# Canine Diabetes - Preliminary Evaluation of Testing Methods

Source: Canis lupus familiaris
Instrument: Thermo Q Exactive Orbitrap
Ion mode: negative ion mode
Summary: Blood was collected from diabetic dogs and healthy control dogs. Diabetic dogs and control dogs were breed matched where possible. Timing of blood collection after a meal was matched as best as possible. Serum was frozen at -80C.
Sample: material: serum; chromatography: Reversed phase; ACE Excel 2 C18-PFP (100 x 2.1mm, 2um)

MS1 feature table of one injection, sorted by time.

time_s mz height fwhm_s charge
86 128.933 6.7e4 11 -
86 131.046 6.0e4 4 -
86 305.063 5.5e4 5 -
86 241.047 4.1e4 3 -
87 373.020 5.8e4 4 -
87 301.021 5.0e4 4 -
87 223.076 4.6e4 3 -
87 344.880 4.4e4 21 -
87 139.015 4.1e4 5 -
87 160.025 3.8e4 6 -
87 129.031 3.5e4 6 -
88 204.087 8.8e4 5 -
88 240.928 8.5e4 31 -
88 132.067 5.7e4 5 -
88 134.047 4.7e4 3 -
89 231.062 3.4e4 4 -
89 89.075 1.1e5 6 -
89 195.811 1.0e5 6 -
89 268.953 4.7e4 31 -
89 164.957 4.1e4 32 -
89 117.056 3.3e4 40 -
90 298.917 2.4e5 22 1
90 197.808 1.5e5 6 -
90 257.819 1.1e5 6 -
90 255.822 9.9e4 6 -
90 199.805 7.2e4 6 -
90 224.963 4.4e4 19 -
90 185.057 4.3e4 4 -
90 136.932 4.0e4 19 -
90 203.983 3.3e4 10 -
91 89.010 2.1e5 36 -
91 284.918 4.4e4 18 -
91 259.007 3.6e4 3 -
91 309.083 3.5e4 4 -
92 281.088 6.8e4 5 -
92 135.012 4.6e4 4 -
93 168.030 3.2e4 6 -
93 304.914 3.9e4 22 -
93 212.020 3.6e4 5 -
94 178.977 6.5e4 32 -
